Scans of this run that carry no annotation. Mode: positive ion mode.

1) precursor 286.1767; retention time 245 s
        mz     I(rel)
   216.105         27
   198.092         83
   186.060         32
   184.071         55
   175.058         39
   174.055         37
   172.078         70
   160.073         42
   159.070        100
   158.058         60

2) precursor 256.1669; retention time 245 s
        mz     I(rel)
   188.069         24
   186.056        100
   185.078         22
   184.075         62
   175.062         38
   173.078         18
   172.075         53
   168.079         17
   159.067         83
   147.064         13

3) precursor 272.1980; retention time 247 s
        mz     I(rel)
   272.201        100
   270.185         40
   198.087          2
   186.091          4
   185.082         14
   184.076         21
   172.075         22
   168.081          4
   160.072          5
   159.067         36

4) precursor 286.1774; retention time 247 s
        mz     I(rel)
   286.182        100
   284.202         20
   198.090         59
   188.076         15
   184.074         47
   183.067         25
   175.064         27
   172.074         31
   162.053         16
   159.064         36

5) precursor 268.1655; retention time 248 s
        mz     I(rel)
   210.092          5
   198.091         10
   186.094         10
   185.082         38
   184.074        100
   173.082          5
   172.074          9
   170.058          4
   168.079          8
   159.067         55

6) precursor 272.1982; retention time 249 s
        mz     I(rel)
   272.201        100
   270.185         43
   186.090          5
   185.081         13
   184.075         22
   173.079          5
   172.075         17
   168.079          4
   160.071          8
   159.067         35

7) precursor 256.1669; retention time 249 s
        mz     I(rel)
   256.167         82
   186.059         22
   185.078         36
   184.075         88
   175.063         42
   172.075         49
   168.084         10
   160.073         13
   159.068        100
   146.059         10

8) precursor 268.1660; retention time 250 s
        mz     I(rel)
   210.091          4
   198.091         17
   186.092          9
   185.083         40
   184.073        100
   183.067          6
   172.074         27
   168.079         14
   160.072          7
   159.066         66

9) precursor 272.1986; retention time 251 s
        mz     I(rel)
   272.202        100
   270.186         30
   186.089          4
   185.082         10
   184.075         22
   173.080          4
   172.076         20
   168.080          3
   160.071          4
   159.067         35

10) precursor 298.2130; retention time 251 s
        mz     I(rel)
   298.217        100
   296.207          9
   210.082          7
   209.952          8
   198.095          7
   184.072          7
   183.047          6
   172.077         20
   160.073          8
   159.065         11

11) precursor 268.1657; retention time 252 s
        mz     I(rel)
   199.097          3
   198.090         19
   186.092         10
   185.082         45
   184.075        100
   173.079         10
   172.074         30
   168.082         11
   160.073          6
   159.067         43

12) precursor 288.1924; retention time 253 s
        mz     I(rel)
   288.196        100
   286.181         28
   198.088         19
   184.076         18
   183.066         10
   175.061         32
   172.074         13
   162.054         17
   159.067         29
   158.059         11

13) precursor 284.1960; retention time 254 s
        mz     I(rel)
   284.197         64
   198.091         75
   188.073         27
   186.058         41
   184.074        100
   183.066         35
   176.071         31
   175.065         44
   172.075         32
   159.066         83

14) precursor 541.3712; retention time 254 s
        mz     I(rel)
   397.742          3
   386.458          3
   285.205          4
   274.198          5
   273.207         14
   272.200         69
   271.194          4
   270.186        100
   160.075          3

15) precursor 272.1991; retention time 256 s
        mz     I(rel)
   272.202        100
   270.186         28
   198.093          3
   186.089          5
   185.081         10
   184.075         19
   173.080          4
   172.075         17
   160.071          3
   159.068         35

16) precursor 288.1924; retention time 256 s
        mz     I(rel)
   288.194        100
   286.180         34
   198.090         11
   186.082         10
   184.074          9
   175.059         13
   172.071         10
   162.053          9
   159.067         32
   146.059          9

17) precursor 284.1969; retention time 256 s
        mz     I(rel)
   212.106         27
   210.091         32
   198.091        100
   188.072         29
   186.067         46
   184.073         97
   175.060         32
   172.080         28
   159.064         83
   158.063         27

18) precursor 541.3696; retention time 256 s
        mz     I(rel)
   395.482          3
   273.203         32
   272.200        100
   271.298          4
   271.188         25
   270.183         96
   186.094          4

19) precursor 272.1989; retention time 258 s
        mz     I(rel)
   272.202        100
   270.186         29
   198.091          3
   186.088          5
   185.082         10
   184.075         26
   173.079          5
   172.075         22
   160.070          5
   159.068         41

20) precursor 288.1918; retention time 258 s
        mz     I(rel)
   288.196        100
   286.181         32
   198.094         15
   186.087         10
   184.073         14
   183.068          8
   175.060         11
   172.073         17
   162.055         15
   159.067         63

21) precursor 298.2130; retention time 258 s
        mz     I(rel)
   298.217        100
   296.199          8
   256.973          6
   186.092          7
   184.073         19
   173.078         32
   172.072         51
   160.074         19
   159.068         70
   158.057         10

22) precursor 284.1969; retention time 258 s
        mz     I(rel)
   284.197         64
   198.090        100
   188.067         30
   186.054         58
   184.074         53
   183.064         22
   172.075         34
   160.076         30
   159.066         67
   158.059         20

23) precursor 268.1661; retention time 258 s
        mz     I(rel)
   199.100          4
   198.089         12
   186.090         13
   185.083         46
   184.076        100
   183.070          4
   173.081          5
   172.074         24
   168.080         12
   159.067         36

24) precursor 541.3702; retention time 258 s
        mz     I(rel)
   527.631          3
   455.751          4
   273.204         16
   272.201        100
   271.190         16
   270.187         93

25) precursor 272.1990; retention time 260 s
        mz     I(rel)
   272.203        100
   270.186         29
   186.088          5
   185.082          8
   184.075         23
   173.080          3
   172.076         23
   168.080          2
   160.072          4
   159.068         44

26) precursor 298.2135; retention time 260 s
        mz     I(rel)
   298.216        100
   296.200         10
   250.142          4
   224.104          7
   210.093          6
   198.089          6
   185.088          4
   173.079         25
   172.073         49
   159.067         52

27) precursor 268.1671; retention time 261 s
        mz     I(rel)
   199.095          4
   198.091         10
   186.091         13
   185.082         42
   184.075        100
   173.081          5
   172.075         26
   168.080          7
   160.073          5
   159.067         49

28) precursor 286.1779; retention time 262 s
        mz     I(rel)
   286.181        100
   199.096         19
   198.090         73
   185.080         26
   184.074         61
   183.067         24
   172.076         33
   162.055         27
   159.067         64
   158.058         28

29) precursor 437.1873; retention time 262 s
        mz     I(rel)
   437.192        100
   389.899         12
   310.176          6
   307.007          6
   295.074          9
   241.052          7
   189.080         10
   169.061          9
   168.994          8
   155.011          8

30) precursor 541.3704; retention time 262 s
        mz     I(rel)
   395.482          5
   383.869          4
   273.205         11
   272.202        100
   271.189         31
   270.187         92
   245.127          3
   244.040          4
   184.074          6
   173.062          3

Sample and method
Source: Pseudomonas aeruginosa
Mass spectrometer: microTOF LC
Preparation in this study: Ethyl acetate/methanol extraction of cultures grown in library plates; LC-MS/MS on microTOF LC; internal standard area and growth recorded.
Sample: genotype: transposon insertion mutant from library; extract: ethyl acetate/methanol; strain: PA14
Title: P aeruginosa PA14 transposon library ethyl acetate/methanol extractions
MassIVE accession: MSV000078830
